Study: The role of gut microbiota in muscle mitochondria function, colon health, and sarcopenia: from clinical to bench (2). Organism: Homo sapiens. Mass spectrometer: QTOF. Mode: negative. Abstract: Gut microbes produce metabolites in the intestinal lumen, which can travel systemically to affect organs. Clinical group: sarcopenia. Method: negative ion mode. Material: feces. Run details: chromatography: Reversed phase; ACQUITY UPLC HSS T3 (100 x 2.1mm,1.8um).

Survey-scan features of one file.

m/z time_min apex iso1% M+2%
165.020 2.84 6.1e2 - -
136.077 2.84 4.5e2 - -
124.891 2.84 2.9e2 - -
121.029 2.85 8.3e2 - -
955.967 2.85 2.9e2 - -
223.061 2.85 7.5e2 - -
243.124 2.85 4.7e2 - -
245.094 2.86 4.2e2 - -
243.171 2.86 3.8e2 - -
97.960 2.86 3.1e2 - -
214.879 2.87 4.4e2 - -
113.061 2.88 3.3e2 - -
167.908 2.89 4.0e2 - -
227.903 2.89 3.3e2 - -
187.098 2.90 4.4e2 - -
124.041 2.91 4.2e2 - -
185.082 2.91 3.7e2 - -
210.900 2.92 3.9e2 - -
194.928 2.93 1.1e3 - -
223.846 2.93 7.4e2 - -
215.083 2.94 7.7e2 - -
263.055 2.95 1.1e3 - -
185.875 2.95 2.8e2 - -
363.144 2.95 7.1e2 - -
385.143 2.95 2.7e2 - -
277.006 2.97 2.7e2 - -
281.856 2.98 9.6e2 - -
279.859 2.98 7.9e2 - -
201.076 2.98 4.4e2 - -
220.846 2.98 3.5e2 - -
255.936 2.98 2.6e2 - -
261.892 2.99 3.9e2 - -
363.941 2.99 2.6e2 - -
356.207 3.00 9.8e2 - -
201.024 3.00 3.7e2 - -
172.991 3.00 5.1e2 - -
346.093 3.03 4.2e2 - -
303.031 3.04 1.2e3 - -
241.041 3.04 8.4e2 - -
93.035 3.04 6.6e2 - -
347.917 3.04 6.5e2 - -
137.025 3.04 6.0e2 - -
367.170 3.04 5.7e2 - -
82.071 3.04 5.5e2 - -
325.957 3.04 5.0e2 - -
341.071 3.04 5.0e2 - -
160.041 3.04 4.5e2 - -
344.045 3.04 4.2e2 - -
347.019 3.04 3.5e2 - -
217.852 3.04 3.5e2 - -
265.084 3.05 1.0e3 - -
203.092 3.05 4.5e2 - -
327.955 3.05 4.3e2 - -
403.933 3.05 4.2e2 - -
243.037 3.05 3.4e2 - -
241.107 3.05 2.7e2 - -
97.960 3.06 3.2e2 - -
134.061 3.07 1.1e3 - -
243.123 3.07 6.7e2 - -
338.892 3.07 4.4e2 - -
419.134 3.08 3.8e2 - -
245.035 3.09 7.6e2 - -
185.108 3.09 3.5e2 - -
955.970 3.09 3.0e2 - -
97.066 3.10 5.4e2 - -
581.128 3.10 2.9e2 - -
297.134 3.11 7.7e2 - -
315.875 3.11 4.5e2 - -
107.051 3.12 1.2e3 - -
109.030 3.12 8.2e2 - -
121.029 3.12 6.3e2 - -
397.186 3.12 5.0e2 - -
186.114 3.15 3.3e2 - -
575.118 3.15 3.2e2 - -
375.130 3.16 1.3e3 - -
255.088 3.17 1.2e3 - -
438.126 3.17 8.6e2 - -
413.104 3.17 4.1e2 - -
245.894 3.17 3.4e2 - -
91.056 3.18 3.9e2 - -
473.097 3.18 3.7e2 - -
261.134 3.18 2.9e2 - -
259.816 3.19 9.3e2 - -
166.866 3.19 3.5e2 - -
220.061 3.20 7.2e2 - -
181.839 3.20 3.4e2 - -
210.900 3.20 3.0e2 - -
516.211 3.20 5.2e2 - -
201.025 3.20 3.4e2 - -
350.162 3.20 3.2e2 - -
384.934 3.21 4.0e2 - -
269.913 3.21 3.5e2 - -
220.846 3.21 3.4e2 - -
301.165 3.24 8.9e2 - -
254.103 3.24 5.1e2 - -
231.069 3.25 1.1e3 - -
370.147 3.25 5.8e2 - -
428.076 3.25 5.2e2 - -
203.832 3.25 4.3e2 - -
450.006 3.25 1.0e3 - -
571.347 3.25 8.7e2 - -
343.128 3.25 6.9e2 - -
405.118 3.25 6.5e2 - -
367.173 3.25 5.8e2 - -
955.969 3.25 3.4e2 - -
285.928 3.25 2.9e2 - -
567.148 3.26 2.9e2 - -
241.107 3.27 4.2e2 - -
1036.993 3.28 2.6e2 - -
983.990 3.28 2.5e2 - -
256.821 3.28 2.2e2 - -
137.061 3.29 7.6e2 - -
203.093 3.29 4.5e2 - -
135.046 3.29 4.0e2 - -
565.133 3.29 3.9e2 - -
171.066 3.29 3.4e2 - -
185.082 3.29 3.1e2 - -
194.956 3.29 2.9e2 - -
170.884 3.29 5.9e2 - -
198.907 3.29 4.6e2 - -
220.847 3.29 3.6e2 - -
185.874 3.30 3.7e2 - -
291.988 3.30 2.8e2 - -
217.108 3.31 1.2e3 - -
97.961 3.31 3.2e2 - -
585.159 3.32 9.6e2 - -
217.852 3.32 3.7e2 - -
215.092 3.32 3.3e2 - -
223.843 3.33 7.4e2 - -
621.136 3.33 5.1e2 - -
393.892 3.33 3.0e2 - -
385.143 3.34 6.6e2 - -
367.908 3.34 6.0e2 - -
184.884 3.34 3.5e2 - -
159.066 3.34 1.1e3 - -
137.025 3.34 8.2e2 - -
307.122 3.34 5.1e2 - -
223.061 3.35 5.3e2 - -
222.076 3.35 3.7e2 - -
106.043 3.36 8.3e2 - -
315.875 3.36 8.2e2 - -
151.040 3.36 8.2e2 - -
371.893 3.36 5.7e2 - -
335.925 3.36 5.6e2 - -
233.043 3.36 5.4e2 - -
270.989 3.36 5.3e2 - -
236.018 3.36 5.0e2 - -
109.030 3.36 4.0e2 - -
277.155 3.36 2.9e2 - -
243.124 3.37 1.0e3 - -
337.922 3.37 4.7e2 - -
377.134 3.38 4.9e2 - -
221.046 3.39 1.1e3 - -
547.053 3.39 7.6e2 - -
549.050 3.39 6.4e2 - -
172.098 3.39 8.3e2 - -
133.066 3.39 4.5e2 - -
463.994 3.40 1.3e3 - -
537.912 3.40 6.1e2 - -
539.910 3.40 5.8e2 - -
545.909 3.40 3.5e2 - -
525.862 3.41 1.3e3 - -
795.012 3.41 1.1e3 - -
359.030 3.41 5.3e2 - -
115.040 3.41 4.8e2 - -
143.991 3.41 4.3e2 - -
563.835 3.41 3.6e2 - -
119.947 3.42 6.3e2 - -
85.066 3.42 3.6e2 - -
514.890 3.43 3.1e2 - -
131.071 3.44 7.5e2 - -
173.081 3.44 3.3e2 - -
223.842 3.45 5.2e2 - -
168.887 3.45 4.4e2 - -
122.894 3.46 6.2e2 - -
955.968 3.46 3.0e2 - -
209.082 3.47 1.2e3 - -
185.039 3.47 1.1e3 - -
165.913 3.47 5.3e2 - -
247.118 3.48 5.1e2 - -
254.949 3.48 3.4e2 - -
256.821 3.49 2.8e2 - -
187.861 3.49 4.5e2 - -
127.077 3.50 9.8e2 - -
172.098 3.50 7.3e2 - -
373.175 3.50 3.7e2 - -
981.016 3.50 3.5e2 - -
171.066 3.51 7.0e2 - -
103.920 3.52 5.0e2 - -
289.038 3.52 4.2e2 - -
363.072 3.52 3.1e2 - -
131.038 3.53 8.3e2 - -
367.988 3.53 7.3e2 - -
265.104 3.53 7.2e2 - -
355.187 3.53 5.4e2 - -
225.113 3.53 4.9e2 - -
116.050 3.53 3.9e2 - -
128.051 3.53 3.7e2 - -
201.113 3.54 1.1e3 - -
178.834 3.54 7.4e2 - -
119.037 3.54 4.4e2 - -
181.839 3.54 3.7e2 - -
129.056 3.54 3.5e2 - -
285.099 3.55 1.0e3 - -
166.866 3.55 4.6e2 - -
215.093 3.55 4.3e2 - -
184.882 3.55 3.4e2 - -
983.989 3.55 2.8e2 - -
1036.992 3.55 2.7e2 - -
97.960 3.56 2.9e2 - -
321.904 3.58 7.6e2 - -
287.925 3.58 7.2e2 - -
323.902 3.58 7.0e2 - -
319.908 3.58 6.5e2 - -
283.931 3.58 5.7e2 - -
141.056 3.58 3.8e2 - -
285.928 3.59 1.2e3 - -
253.108 3.59 1.1e3 - -
135.046 3.59 7.3e2 - -
285.170 3.59 1.1e3 - -
305.105 3.60 5.1e2 - -
215.129 3.61 2.7e2 - -
89.007 3.62 3.8e2 - -
245.896 3.62 3.2e2 - -
198.907 3.63 4.5e2 - -
203.886 3.63 4.1e2 - -
393.892 3.63 4.0e2 - -
254.949 3.63 3.8e2 - -
121.030 3.64 1.0e3 - -
361.139 3.64 6.9e2 - -
217.107 3.64 5.3e2 - -
78.959 3.64 3.6e2 - -
598.355 3.65 7.0e2 - -
323.161 3.66 1.2e3 - -
207.066 3.66 7.3e2 - -
107.051 3.66 6.0e2 - -
261.161 3.66 5.2e2 - -
359.136 3.66 4.9e2 - -
145.862 3.66 2.8e2 - -
165.056 3.67 1.1e3 - -
146.025 3.67 8.3e2 - -
321.146 3.67 6.0e2 - -
255.123 3.67 5.9e2 - -
243.897 3.67 5.1e2 - -
257.138 3.67 3.0e2 - -
99.082 3.68 6.5e2 - -
271.948 3.68 5.1e2 - -
201.025 3.68 3.3e2 - -
351.993 3.69 6.1e2 - -
389.967 3.69 5.7e2 - -
185.875 3.69 3.7e2 - -
365.972 3.70 1.0e3 - -
263.091 3.70 9.5e2 - -
387.969 3.70 7.0e2 - -
367.969 3.70 6.2e2 - -
342.050 3.70 5.1e2 - -
347.114 3.70 4.0e2 - -
353.991 3.70 3.6e2 - -
261.134 3.70 3.2e2 - -
181.839 3.70 2.4e2 - -
403.946 3.71 6.2e2 - -
401.949 3.71 6.0e2 - -
269.951 3.73 7.2e2 - -
159.066 3.73 4.8e2 - -
327.086 3.74 8.1e2 - -
197.903 3.74 5.5e2 - -
217.851 3.74 4.8e2 - -
258.819 3.74 3.3e2 - -
201.025 3.74 3.2e2 - -
177.845 3.75 7.7e2 - -
468.246 3.75 6.7e2 - -
311.114 3.75 5.3e2 - -
243.123 3.76 4.3e2 - -
983.988 3.76 2.4e2 - -
111.082 3.77 1.3e3 - -
164.035 3.77 7.7e2 - -
311.150 3.77 6.6e2 - -
195.064 3.77 5.8e2 - -
222.831 3.77 5.8e2 - -
206.082 3.77 5.6e2 - -
297.946 3.77 5.6e2 - -
120.045 3.77 5.4e2 - -
333.922 3.77 4.9e2 - -
335.920 3.77 4.5e2 - -
268.953 3.77 3.1e2 - -
1036.992 3.77 2.5e2 - -
269.913 3.79 3.2e2 - -
165.056 3.80 8.4e2 - -
145.862 3.80 2.8e2 - -
225.113 3.81 1.2e3 - -
207.066 3.81 9.2e2 - -
201.889 3.82 7.3e2 - -
245.895 3.82 3.9e2 - -
194.956 3.82 2.5e2 - -
243.898 3.83 6.2e2 - -
141.017 3.83 8.2e2 - -
275.150 3.83 4.2e2 - -
219.124 3.84 3.4e2 - -
331.121 3.85 4.0e2 - -
361.222 3.86 5.8e2 - -
371.920 3.87 1.1e3 - -
231.064 3.87 6.2e2 - -
245.058 3.87 5.8e2 - -
333.946 3.88 6.7e2 - -
244.119 3.88 4.7e2 - -
123.082 3.88 4.1e2 - -
335.943 3.88 3.2e2 - -
78.959 3.88 2.9e2 - -
241.107 3.88 2.8e2 - -
233.092 3.89 9.6e2 - -
327.895 3.89 4.2e2 - -
291.988 3.89 2.7e2 - -
245.139 3.90 1.0e3 - -
199.097 3.90 6.0e2 - -
331.137 3.90 6.0e2 - -
305.150 3.90 4.3e2 - -
185.118 3.90 3.8e2 - -
201.025 3.90 2.8e2 - -
253.827 3.90 2.8e2 - -
157.087 3.91 1.0e3 - -
224.826 3.91 5.4e2 - -
167.035 3.91 4.5e2 - -
145.862 3.92 2.8e2 - -
195.933 3.93 6.3e2 - -
331.118 3.93 4.1e2 - -
185.083 3.93 3.6e2 - -
402.155 3.93 1.1e3 - -
209.949 3.94 1.2e3 - -
333.097 3.94 5.1e2 - -
983.989 3.94 3.1e2 - -
239.129 3.95 6.7e2 - -
393.893 3.95 4.0e2 - -
121.066 3.95 3.2e2 - -
287.150 3.95 3.1e2 - -
268.953 3.95 2.8e2 - -
201.802 3.96 9.8e2 - -
223.843 3.96 9.0e2 - -
215.129 3.96 5.6e2 - -
373.152 3.96 4.0e2 - -
184.882 3.96 3.7e2 - -
254.948 3.97 3.4e2 - -
287.092 3.98 9.0e2 - -
500.217 3.99 1.2e3 25 -
359.137 3.99 8.6e2 - -
386.156 3.99 5.1e2 - -
376.924 3.99 4.9e2 - -
300.943 3.99 4.6e2 - -
238.074 4.00 9.1e2 - -
241.049 4.00 8.7e2 - -
298.946 4.00 7.3e2 - -
320.906 4.00 6.7e2 - -
276.020 4.00 5.7e2 - -
314.059 4.00 5.6e2 - -
136.077 4.00 5.2e2 - -
305.150 4.00 4.9e2 - -
185.082 4.00 4.2e2 - -
320.009 4.00 3.6e2 - -
335.132 4.00 3.4e2 - -
361.133 4.00 2.8e2 - -
214.030 4.01 6.8e2 - -
317.034 4.01 4.7e2 - -
111.075 4.01 3.6e2 - -
271.155 4.01 2.7e2 - -
486.180 4.02 6.6e2 - -
307.166 4.02 4.6e2 - -
275.176 4.02 4.2e2 - -
491.941 4.03 1.3e3 - -
319.165 4.03 5.2e2 - -
400.171 4.03 3.1e2 - -
427.069 4.03 1.1e3 - -
493.937 4.03 5.1e2 - -
439.134 4.04 5.1e2 - -
137.025 4.04 4.1e2 - -
1036.991 4.04 3.0e2 - -
261.160 4.05 7.1e2 - -
263.059 4.05 6.4e2 - -
256.037 4.06 4.6e2 - -
99.082 4.06 3.7e2 - -
190.051 4.07 1.2e3 - -
405.108 4.07 8.0e2 - -
234.040 4.07 7.4e2 - -
203.046 4.07 5.8e2 - -
131.038 4.07 5.0e2 - -
378.155 4.07 4.8e2 - -
377.114 4.07 3.7e2 - -
113.989 4.07 3.0e2 - -
130.066 4.08 1.3e3 - -
236.056 4.08 1.1e3 - -
127.871 4.08 1.0e3 - -
407.124 4.08 9.8e2 - -
437.098 4.08 9.1e2 - -
218.045 4.08 8.8e2 - -
132.046 4.08 8.4e2 - -
409.139 4.08 8.4e2 - -
363.098 4.08 7.5e2 - -
289.044 4.08 7.3e2 - -
328.042 4.08 6.6e2 - -
439.113 4.08 6.5e2 - -
347.103 4.08 5.6e2 - -
365.113 4.08 5.2e2 - -
